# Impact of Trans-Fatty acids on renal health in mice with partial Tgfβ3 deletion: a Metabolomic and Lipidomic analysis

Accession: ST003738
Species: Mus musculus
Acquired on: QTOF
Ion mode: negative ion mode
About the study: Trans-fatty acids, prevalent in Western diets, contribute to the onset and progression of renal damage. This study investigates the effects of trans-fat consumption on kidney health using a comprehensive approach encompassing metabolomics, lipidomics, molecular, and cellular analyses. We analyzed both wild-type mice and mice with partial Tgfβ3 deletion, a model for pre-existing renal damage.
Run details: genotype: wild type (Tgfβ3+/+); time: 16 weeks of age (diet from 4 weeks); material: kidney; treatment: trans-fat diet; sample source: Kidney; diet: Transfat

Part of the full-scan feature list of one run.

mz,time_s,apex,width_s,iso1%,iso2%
568.265,177,9.9e2,20,-,-
623.217,178,1.6e3,15,43,-
616.360,178,1.3e3,12,-,-
696.408,178,9.8e2,18,-,-
269.212,179,1.3e3,8,-,-
221.972,179,9.2e2,27,-,-
271.228,180,3.4e3,15,18,-
447.274,180,1.1e3,8,-,-
363.177,180,9.1e2,13,-,-
546.193,181,1.9e3,8,45,-
256.936,181,9.6e2,8,-,-
639.396,182,2.7e3,8,39,-
146.955,182,1.2e3,5,-,-
498.192,183,2.8e3,8,-,-
184.950,183,1.6e3,68,-,-
488.163,183,1.1e3,19,-,-
753.388,183,1.0e3,9,-,-
108.989,184,1.9e3,181,-,-
493.239,184,1.2e3,9,-,-
666.397,184,9.4e2,21,-,-
618.318,185,1.6e3,16,32,-
512.163,185,1.5e3,8,-,-
599.320,185,1.3e3,7,-,-
164.929,186,1.4e3,99,-,-
206.988,187,3.6e3,10,-,-
568.353,187,3.0e3,21,19,-
634.336,187,2.2e3,20,39,-
158.893,187,1.0e3,24,-,-
225.917,188,1.2e3,51,-,-
236.951,188,1.1e3,9,-,-
551.086,189,1.0e3,223,44,-
711.269,189,1.0e3,20,60,-
528.310,190,3.4e3,8,38,-
466.295,190,1.0e3,6,-,-
504.271,192,1.1e3,7,-,-
435.252,193,2.9e3,21,-,-
610.372,193,1.0e3,13,-,-
474.193,194,3.7e3,8,-,-
365.237,194,2.6e3,9,-,-
438.298,195,2.5e3,10,-,-
403.048,195,1.7e3,198,42,-
524.290,195,1.3e3,25,-,-
390.268,195,1.2e3,8,-,-
621.202,195,1.0e3,27,-,-
642.399,196,3.0e3,14,32,-
352.859,196,1.5e3,51,-,-
123.004,197,1.2e3,20,-,-
329.958,197,9.4e2,100,-,-
618.332,198,9.3e2,11,-,-
729.383,199,2.4e3,9,39,-
330.953,199,1.3e3,135,-,-
376.951,199,1.1e3,40,-,-
118.941,200,9.4e2,46,-,-
206.988,201,3.1e3,7,-,-
503.067,201,1.7e3,121,-,-
554.346,201,1.2e3,15,-,-
150.981,201,9.2e2,170,-,-
667.307,202,1.2e3,10,-,-
711.417,203,2.9e3,15,37,-
524.207,203,9.2e2,7,-,-
297.244,204,2.7e3,17,-,-
389.194,204,2.0e3,17,-,-
578.345,204,1.8e3,16,39,-
295.228,204,1.7e3,16,-,-
253.217,204,1.5e3,20,-,-
399.148,204,1.2e3,18,-,-
255.943,204,1.0e3,34,-,-
415.192,205,1.3e3,16,-,-
417.242,206,3.0e3,13,29,-
152.979,206,2.1e3,423,-,-
464.163,206,1.7e3,9,27,-
445.238,207,1.8e3,8,-,-
466.330,208,2.3e3,16,31,-
444.146,208,9.5e2,21,-,-
592.362,209,1.5e3,21,-,-
409.263,209,1.5e3,8,34,-
548.298,209,1.2e3,8,-,-
180.900,210,1.4e3,146,-,-
419.241,210,1.3e3,11,-,-
237.020,211,1.0e3,106,-,-
430.167,212,1.2e3,19,-,-
331.028,212,1.1e3,136,-,-
530.287,213,1.5e3,10,35,-
608.039,213,1.3e3,99,-,-
262.914,213,9.2e2,22,-,-
92.994,214,4.2e3,383,-,-
652.383,214,9.9e2,14,-,-
806.216,215,1.5e3,16,-,-
239.905,215,1.4e3,131,-,-
221.976,216,1.1e3,15,-,-
511.304,217,2.5e3,12,32,-
594.342,217,1.2e3,14,-,-
449.268,219,2.5e3,24,27,-
508.340,219,1.6e3,13,-,-
492.178,219,1.4e3,7,-,-
471.255,220,3.8e3,8,30,-
491.182,220,1.4e3,7,-,-
401.291,220,1.0e3,10,-,-
243.889,221,9.4e2,67,-,-
550.352,222,1.0e3,20,-,-
235.925,224,1.8e3,35,-,-
464.312,226,2.2e3,22,-,-
596.357,226,1.2e3,11,-,-
395.220,228,2.1e3,9,-,-
489.207,228,1.4e3,11,-,-
518.161,228,1.3e3,13,-,-
158.941,228,9.1e2,41,-,-
580.234,229,2.6e3,10,39,22
463.209,229,2.1e3,9,29,-
625.231,229,1.9e3,11,50,-
473.164,229,1.9e3,7,-,-
578.284,229,1.9e3,8,-,-
461.213,229,1.2e3,8,-,-
610.266,229,1.2e3,9,-,-
504.182,230,1.9e3,9,-,-
166.995,230,1.5e3,105,-,-
666.398,230,1.4e3,12,42,-
579.227,230,1.2e3,10,-,-
570.280,230,1.0e3,8,-,-
616.283,230,1.0e3,9,-,-
596.279,230,9.7e2,10,-,-
553.371,231,1.5e3,23,-,-
698.424,231,1.3e3,11,-,-
445.255,232,2.5e3,8,-,-
642.217,232,2.1e3,9,44,26
540.185,232,1.2e3,8,-,-
484.133,232,1.2e3,10,-,-
502.214,232,9.5e2,11,-,-
437.213,233,3.7e3,9,32,-
471.255,233,3.7e3,9,26,-
568.196,233,2.3e3,9,-,-
411.214,233,1.5e3,8,-,-
389.210,233,1.4e3,12,-,-
508.212,233,1.4e3,7,-,-
758.442,233,1.3e3,7,-,-
405.173,233,1.2e3,9,-,-
654.370,233,1.2e3,24,-,-
529.205,233,1.2e3,8,-,-
517.150,233,1.0e3,8,-,-
425.230,233,9.3e2,7,-,-
728.395,233,9.1e2,5,-,-
413.211,234,3.7e3,9,25,-
470.159,234,3.2e3,11,35,-
456.182,234,3.1e3,8,35,-
425.164,234,2.5e3,9,26,-
451.229,234,2.4e3,9,35,-
433.191,234,2.3e3,10,-,-
439.135,234,2.1e3,9,29,46
466.166,234,2.1e3,8,40,30
618.216,234,1.5e3,9,-,-
505.204,234,1.3e3,7,-,-
409.192,234,1.1e3,11,-,-
482.147,234,1.0e3,22,-,-
699.436,234,1.0e3,5,-,-
446.156,234,1.0e3,13,-,-
558.162,234,1.0e3,9,-,-
484.214,234,9.7e2,8,-,-
427.228,235,1.3e3,11,-,-
347.221,235,1.2e3,9,-,-
415.134,235,1.1e3,12,-,-
516.185,235,9.4e2,7,-,-
620.333,239,2.3e3,13,32,37
152.995,239,2.0e3,35,-,-
624.223,239,1.7e3,28,-,-
713.285,239,1.5e3,17,61,-
221.950,239,1.2e3,10,-,-
668.286,239,1.1e3,17,51,-
699.307,239,9.8e2,16,-,-
221.975,239,9.3e2,15,-,-
636.350,240,3.8e3,17,37,-
704.337,240,9.4e2,16,47,-
546.282,243,3.7e3,26,28,-
623.217,244,2.3e3,30,-,-
352.854,244,1.6e3,13,-,-
256.934,245,1.2e3,138,-,-
477.067,245,1.1e3,139,-,-
608.254,245,1.1e3,22,-,-
221.969,245,9.7e2,8,-,-
349.242,247,9.8e2,13,-,-
160.990,248,1.5e3,399,-,-
206.988,250,3.8e3,6,-,-
506.325,250,1.4e3,22,-,-
409.273,252,3.8e3,21,23,-
281.967,252,1.1e3,30,-,-
221.975,252,9.7e2,19,-,-
453.299,255,1.1e3,18,-,-
180.900,256,1.4e3,28,-,-
620.350,256,1.3e3,14,41,-
355.987,257,1.4e3,31,-,-
434.294,260,1.9e3,10,-,-
299.260,260,1.7e3,10,-,-
594.217,263,3.3e3,13,51,31
384.161,263,1.5e3,8,-,-
403.228,264,3.3e3,10,24,-
323.221,264,3.2e3,9,22,-
365.210,264,2.7e3,10,-,-
460.213,264,2.0e3,11,30,-
442.167,264,1.7e3,10,38,46
363.214,264,1.5e3,8,-,-
418.165,264,1.3e3,9,-,-
